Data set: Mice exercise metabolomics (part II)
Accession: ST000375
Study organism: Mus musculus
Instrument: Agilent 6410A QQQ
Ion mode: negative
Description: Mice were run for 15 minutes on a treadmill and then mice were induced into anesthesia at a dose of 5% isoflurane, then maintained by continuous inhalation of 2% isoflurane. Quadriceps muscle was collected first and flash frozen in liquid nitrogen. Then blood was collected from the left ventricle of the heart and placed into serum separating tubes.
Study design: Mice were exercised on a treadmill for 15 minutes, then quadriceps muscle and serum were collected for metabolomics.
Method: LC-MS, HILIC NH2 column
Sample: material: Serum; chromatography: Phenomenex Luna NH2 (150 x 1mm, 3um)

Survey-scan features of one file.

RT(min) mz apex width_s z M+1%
16.32 133.000 7.9e2 23 - -
16.34 161.844 1.7e3 11 - -
16.34 214.917 1.1e3 34 - -
16.34 163.842 9.1e2 15 - -
16.34 335.799 8.5e2 34 - -
16.34 203.059 8.2e2 9 - -
16.35 333.802 7.3e2 35 - -
16.37 272.889 1.4e3 7 - -
16.37 312.913 1.4e3 6 1 34
16.37 229.147 1.4e3 9 - -
16.37 195.037 1.0e3 38 - -
16.37 229.075 1.0e3 8 - -
16.37 180.996 8.6e2 18 - -
16.37 251.064 7.9e2 8 - -
16.37 270.942 7.5e2 17 - -
16.39 203.096 1.6e3 3 - -
16.39 189.075 1.1e3 10 - -
16.39 705.994 8.6e2 209 - -
16.39 339.037 8.5e2 21 - -
16.39 233.108 8.1e2 16 - -
16.39 289.914 7.8e2 26 - -
16.39 230.919 7.7e2 28 - -
16.39 176.985 7.4e2 24 - -
16.40 215.130 1.5e3 10 - -
16.40 174.959 1.4e3 41 - -
16.40 159.070 1.4e3 13 - -
16.40 265.040 1.1e3 14 - -
16.42 177.044 1.3e3 33 - -
16.42 221.846 8.2e2 26 - -
16.44 122.971 1.0e3 24 - -
16.44 167.008 8.0e2 11 - -
16.44 366.893 7.8e2 18 - -
16.45 292.895 1.7e3 42 - -
16.45 131.037 1.5e3 10 - -
16.45 256.241 9.4e2 43 - -
16.47 219.847 1.5e3 12 - -
16.47 312.907 1.1e3 6 - -
16.47 115.042 7.9e2 18 - -
16.47 477.273 6.8e2 30 - -
16.49 201.042 8.4e2 12 - -
16.49 501.265 8.0e2 16 - -
16.49 289.095 7.8e2 5 - -
16.49 183.000 7.0e2 9 - -
16.50 117.024 1.5e3 8 - -
16.50 156.951 8.7e2 24 - -
16.50 461.280 8.2e2 20 - -
16.50 137.033 8.0e2 11 - -
16.52 261.061 9.9e2 7 - -
16.54 157.129 1.8e3 13 - -
16.54 147.036 1.7e3 7 - -
16.54 173.963 1.6e3 10 - -
16.54 287.920 1.5e3 9 - -
16.54 268.911 8.2e2 6 - -
16.54 209.074 8.2e2 7 - -
16.55 208.074 1.4e3 11 - -
16.55 152.942 7.4e2 48 - -
16.57 489.284 1.1e3 15 - -
16.57 366.897 9.5e2 6 - -
16.57 121.032 8.1e2 71 - -
16.57 126.911 7.7e2 8 - -
16.57 250.998 7.3e2 9 - -
16.59 330.926 1.0e3 8 - -
16.59 290.910 7.6e2 14 - -
16.59 212.937 7.3e2 11 - -
16.60 162.840 1.3e3 22 - -
16.60 161.844 9.5e2 19 - -
16.62 209.940 1.2e3 25 - -
16.64 152.989 1.2e3 8 - -
16.64 265.044 7.6e2 16 - -
16.64 417.075 7.2e2 37 - -
16.65 168.986 1.3e3 11 - -
16.65 501.272 7.5e2 16 - -
16.65 172.836 7.5e2 32 - -
16.67 94.984 1.3e3 12 - -
16.69 129.023 1.6e3 7 - -
16.70 174.957 1.4e3 11 - -
16.70 209.936 1.1e3 21 - -
16.70 233.049 1.0e3 16 - -
16.72 271.089 7.0e2 21 - -
16.74 221.847 8.8e2 12 - -
16.75 186.977 7.0e2 46 - -
16.79 118.945 1.5e3 6 - -
16.79 180.988 1.1e3 7 - -
16.80 252.918 1.3e3 4 - -
16.80 115.081 1.1e3 29 - -
16.80 96.965 7.4e2 6 - -
16.82 272.888 1.5e3 68 - -
16.84 501.263 6.9e2 9 - -
16.85 199.958 7.9e2 12 - -
16.87 88.993 1.4e3 11 - -
16.87 192.965 1.2e3 10 - -
16.87 405.038 1.2e3 7 - -
16.87 340.934 9.8e2 10 - -
16.87 130.998 7.9e2 14 - -
16.87 269.945 7.5e2 8 - -
16.89 197.963 1.5e3 9 - -
16.89 230.921 8.6e2 23 - -
16.94 238.087 1.4e3 13 - -
16.94 194.937 1.2e3 9 - -
16.94 256.238 9.2e2 16 - -
16.94 133.007 7.9e2 22 - -
16.95 171.142 1.0e3 40 - -
16.95 187.102 6.9e2 22 - -
16.97 473.286 7.0e2 18 - -
16.99 141.022 1.5e3 15 - -
16.99 196.907 1.4e3 20 - -
16.99 208.073 1.3e3 20 - -
16.99 233.044 1.0e3 11 - -
16.99 211.936 7.3e2 13 - -
17.02 274.886 7.1e2 11 - -
17.04 255.826 1.3e3 24 - -
17.04 193.057 1.2e3 113 - -
17.04 134.976 8.9e2 19 - -
17.05 122.971 1.4e3 44 - -
17.05 449.293 1.3e3 110 - -
17.05 200.988 9.5e2 9 - -
17.05 635.359 9.1e2 100 - -
17.07 196.908 1.1e3 18 - -
17.09 160.844 1.1e3 16 - -
17.09 461.278 7.9e2 12 - -
17.10 261.059 9.9e2 12 - -
17.10 170.836 9.0e2 54 - -
17.10 268.905 8.9e2 27 - -
17.10 581.364 7.6e2 7 - -
17.10 261.132 7.2e2 13 - -
17.10 335.800 7.0e2 24 - -
17.12 1040.035 1.2e3 13 - -
17.12 449.290 1.0e3 10 - -
17.12 501.268 9.7e2 24 - -
17.12 880.023 9.4e2 186 - -
17.12 505.275 7.8e2 58 - -
17.12 407.281 7.5e2 83 - -
17.12 432.267 7.1e2 7 - -
17.14 194.936 1.2e3 9 - -
17.14 212.931 7.7e2 14 - -
17.14 176.986 7.7e2 20 - -
17.15 141.020 1.5e3 51 - -
17.15 312.911 1.4e3 48 - -
17.15 489.286 1.3e3 22 - -
17.15 126.911 7.0e2 14 - -
17.17 390.257 6.9e2 29 - -
17.19 176.051 1.6e3 13 - -
17.19 447.278 8.8e2 45 - -
17.19 168.842 7.1e2 9 - -
17.20 233.049 1.2e3 9 - -
17.20 209.071 8.0e2 9 - -
17.22 77.043 1.2e3 11 - -
17.24 209.939 1.5e3 28 - -
17.24 249.043 1.3e3 9 - -
17.24 174.063 9.2e2 43 - -
17.24 488.291 7.3e2 17 - -
17.25 230.919 1.0e3 24 - -
17.25 159.848 9.9e2 35 - -
17.27 122.972 1.2e3 20 - -
17.27 194.941 1.1e3 7 - -
17.29 214.918 1.6e3 30 - -
17.30 489.282 1.2e3 114 - -
17.30 339.038 8.8e2 46 - -
17.32 289.914 1.1e3 34 - -
17.32 98.956 6.8e2 22 - -
17.34 156.951 1.2e3 30 - -
17.34 195.818 7.4e2 8 - -
17.35 285.100 1.5e3 34 - -
17.35 290.915 9.1e2 19 - -
17.35 335.910 8.5e2 11 - -
17.35 211.934 8.1e2 24 - -
17.37 221.847 8.5e2 34 - -
17.39 173.963 1.5e3 6 - -
17.39 1031.981 7.0e2 79 - -
17.40 196.912 1.2e3 7 - -
17.40 195.814 9.7e2 9 - -
17.42 257.822 1.6e3 33 - -
17.42 134.896 8.2e2 29 - -
17.42 635.354 7.9e2 23 - -
17.44 257.927 9.6e2 25 - -
17.45 449.290 1.1e3 6 - -
17.45 447.276 9.3e2 17 - -
17.45 230.921 8.6e2 6 - -
17.47 312.908 1.7e3 13 - -
17.47 208.074 1.5e3 24 - -
17.47 261.063 9.8e2 22 - -
17.47 337.903 9.4e2 55 - -
17.49 173.960 1.5e3 6 - -
17.49 417.074 8.6e2 16 - -
17.52 198.960 1.4e3 23 - -
17.52 581.370 9.4e2 49 - -
17.52 434.300 7.3e2 7 - -
17.52 311.908 7.0e2 10 - -
17.55 209.940 1.5e3 7 - -
17.55 197.811 1.2e3 36 - -
17.55 274.883 6.9e2 20 - -
17.57 325.024 1.4e3 41 - -
17.57 256.241 7.7e2 7 - -
17.59 257.824 1.3e3 7 - -
17.59 290.917 8.7e2 11 - -
17.59 176.990 8.5e2 8 - -
17.59 159.848 7.4e2 67 - -
17.59 221.850 7.0e2 11 - -
17.60 250.985 9.3e2 8 - -
17.62 162.843 1.2e3 96 - -
17.64 255.827 1.5e3 12 - -
17.64 230.925 1.0e3 10 - -
17.64 330.924 9.3e2 10 - -
17.64 195.812 8.6e2 14 - -
17.64 274.888 8.1e2 28 - -
17.69 141.020 1.3e3 70 - -
17.69 209.070 7.9e2 14 - -
17.69 126.907 7.5e2 45 - -
17.70 233.046 1.3e3 14 - -
17.70 449.293 1.2e3 127 1 38
17.70 330.919 1.2e3 6 - -
17.70 155.949 1.0e3 13 - -
17.70 261.060 8.4e2 7 - -
17.70 338.899 7.5e2 24 - -
17.72 208.071 1.4e3 13 - -
17.72 501.268 7.8e2 100 - -
17.72 186.977 7.7e2 22 - -
17.74 214.917 1.4e3 16 - -
17.74 181.014 9.9e2 14 - -
17.74 156.949 9.1e2 4 - -
17.74 293.893 7.3e2 44 - -
17.75 122.970 1.6e3 32 - -
17.75 417.072 7.6e2 26 - -
17.75 434.303 6.9e2 29 - -
17.77 311.909 7.2e2 10 - -
17.79 221.846 8.5e2 59 - -
17.79 339.035 7.3e2 15 - -
17.80 325.025 1.2e3 6 - -
17.82 176.052 1.5e3 9 - -
17.82 193.059 1.4e3 68 - -
17.82 230.919 1.1e3 41 - -
17.82 268.906 9.4e2 29 - -
17.84 233.051 1.2e3 6 - -
17.84 177.046 8.9e2 6 - -
17.84 270.929 6.9e2 12 - -
17.85 330.927 1.3e3 9 - -
17.85 503.283 1.2e3 7 - -
17.85 156.953 8.6e2 15 - -
17.85 126.910 8.3e2 8 - -
17.85 195.816 7.6e2 9 - -
17.85 267.065 7.4e2 6 - -
17.85 227.206 7.0e2 8 - -
17.85 290.914 7.0e2 6 - -
17.87 255.827 1.4e3 16 - -
17.87 155.951 1.1e3 14 - -
17.89 165.025 1.7e3 30 - -
17.89 122.974 1.6e3 9 - -
17.89 366.896 1.3e3 7 - -
17.89 186.977 8.8e2 20 - -
17.89 129.098 6.8e2 13 - -
17.90 121.033 1.6e3 41 - -
17.90 208.076 1.2e3 9 - -
17.90 335.799 8.4e2 42 - -
17.92 173.964 1.8e3 9 - -
17.94 352.860 9.0e2 45 - -
17.94 259.924 8.4e2 13 - -
17.94 338.895 7.0e2 15 - -
17.95 330.923 1.3e3 11 - -
17.95 261.063 7.5e2 11 - -
17.95 248.050 6.8e2 5 - -
17.99 268.905 1.1e3 18 - -
17.99 176.983 1.1e3 9 - -
17.99 138.969 1.0e3 7 - -
17.99 192.916 9.4e2 12 - -
18.00 136.895 1.7e3 11 - -
18.00 290.910 9.7e2 8 - -
18.00 159.895 7.7e2 10 - -
18.00 212.931 7.3e2 28 - -
18.02 141.018 1.1e3 7 - -
18.04 289.915 1.1e3 20 - -
18.04 134.977 8.0e2 14 - -
18.05 256.240 1.1e3 32 - -
18.05 134.974 8.8e2 9 - -
18.05 352.863 8.8e2 25 - -
18.09 310.903 1.5e3 9 - -
18.09 337.902 8.5e2 16 - -
18.10 173.959 1.6e3 6 - -
18.12 259.922 9.4e2 9 - -
18.12 177.044 9.1e2 34 - -
18.12 209.067 7.5e2 9 - -
18.15 310.907 1.6e3 24 - -
18.15 136.896 9.9e2 7 - -
18.17 249.040 1.5e3 24 - -
18.17 274.888 1.4e3 9 - -
18.17 806.990 9.9e2 103 - -
18.17 170.835 8.5e2 17 - -
18.17 488.284 8.3e2 21 - -
18.19 417.078 8.6e2 14 - -
18.20 366.896 1.4e3 26 - -
18.20 257.928 1.2e3 47 - -
18.20 138.976 1.2e3 20 - -
18.20 156.953 1.1e3 12 - -
18.20 197.810 9.3e2 27 - -
18.22 219.849 1.5e3 106 - -
18.22 126.908 8.9e2 9 - -
18.22 337.900 7.4e2 5 - -
18.22 186.975 7.1e2 8 - -
18.24 171.141 9.6e2 25 - -
18.24 174.062 7.8e2 8 - -
18.24 635.356 7.4e2 7 - -
18.25 447.276 9.4e2 22 - -
18.25 339.038 8.0e2 40 - -
18.27 396.868 1.2e3 75 - -
18.27 434.295 9.0e2 9 - -
18.27 195.815 7.9e2 16 - -
18.29 209.072 9.1e2 9 - -
18.30 261.064 9.4e2 10 - -
18.32 259.923 9.6e2 14 - -
18.32 171.143 7.0e2 8 - -
18.34 314.911 1.1e3 62 - -
18.34 138.972 9.6e2 8 - -
18.35 208.072 1.4e3 33 - -
18.35 325.025 1.1e3 39 - -
18.35 289.917 1.1e3 12 - -
18.35 335.798 7.5e2 51 - -
18.37 255.827 1.6e3 38 - -
18.37 285.102 1.4e3 22 - -
18.37 122.971 1.3e3 25 - -
18.37 268.906 1.0e3 58 - -
18.37 477.268 7.8e2 12 - -
18.39 268.902 8.3e2 10 - -
18.40 214.921 1.3e3 7 - -
18.40 434.300 7.3e2 21 - -
18.42 257.931 1.1e3 8 - -
18.42 171.140 1.0e3 6 - -
18.44 330.924 1.4e3 35 - -
18.44 503.277 1.3e3 53 - -
18.44 134.976 8.6e2 11 - -
18.45 274.884 1.0e3 23 - -
18.45 133.003 7.1e2 12 - -
18.47 390.257 7.6e2 75 - -
18.47 505.273 7.3e2 14 - -
18.47 263.059 7.2e2 18 - -
18.49 195.040 7.8e2 10 - -
18.49 174.062 6.9e2 11 - -
18.50 249.042 1.5e3 15 - -
18.50 253.017 7.1e2 9 - -
18.52 447.282 1.0e3 12 - -
18.54 257.931 1.2e3 15 - -
18.54 259.926 1.1e3 41 - -
18.54 129.095 7.6e2 43 - -
18.55 171.144 8.1e2 14 - -
18.57 635.360 9.6e2 25 1 44
18.59 285.098 1.1e3 9 - -
18.59 161.844 7.8e2 11 - -
18.60 208.075 1.4e3 7 - -
18.60 162.841 9.4e2 11 - -
18.60 138.975 8.2e2 29 - -
18.65 313.909 7.8e2 6 - -
18.67 214.917 1.6e3 22 - -
18.67 983.998 7.2e2 47 - -
18.67 333.801 6.9e2 5 - -
18.69 155.950 1.5e3 50 - -
18.69 196.908 1.3e3 61 - -
18.69 366.896 1.3e3 46 - -
18.69 156.949 1.0e3 6 - -
18.69 488.284 8.4e2 10 - -
18.69 134.975 7.7e2 11 - -
18.70 261.065 9.4e2 18 - -
18.70 186.978 7.5e2 38 - -
18.72 121.033 1.2e3 30 - -
18.72 115.078 9.9e2 7 - -
18.74 325.023 9.4e2 6 - -
18.74 265.043 8.3e2 7 - -
18.75 461.278 8.7e2 60 - -
18.75 338.900 8.0e2 18 - -
18.75 477.272 7.3e2 18 - -
18.77 343.077 1.3e3 13 - -
18.77 335.907 1.1e3 97 - -
18.77 162.845 1.0e3 17 - -
18.77 337.902 8.3e2 25 - -
18.79 260.926 7.7e2 7 - -
18.80 198.959 1.4e3 80 - -
18.80 173.082 9.0e2 58 - -
18.80 134.898 7.8e2 47 - -
18.80 221.849 7.1e2 4 - -
18.84 138.943 8.4e2 14 - -
18.85 289.915 1.2e3 34 - -
18.85 156.954 1.1e3 18 - -
18.85 325.021 1.1e3 22 - -
18.85 98.955 7.5e2 137 - -
18.87 193.062 1.1e3 12 - -
18.87 165.026 9.0e2 42 - -
18.87 143.109 9.0e2 5 - -
18.87 126.909 8.4e2 16 - -
18.89 257.825 1.5e3 38 - -
18.89 189.044 1.1e3 8 - -
18.89 311.912 1.0e3 66 - -
18.89 171.142 9.3e2 15 - -
18.89 380.908 7.9e2 67 - -
18.89 161.846 7.3e2 16 - -
18.90 141.022 1.3e3 29 - -
18.90 197.813 9.4e2 46 - -
18.90 221.845 8.4e2 10 - -
18.90 176.987 8.3e2 5 - -
18.90 461.280 8.0e2 11 - -
18.92 208.075 1.7e3 22 - -
18.92 203.061 7.2e2 21 - -
18.92 159.848 7.2e2 18 - -
18.94 290.909 9.4e2 43 - -
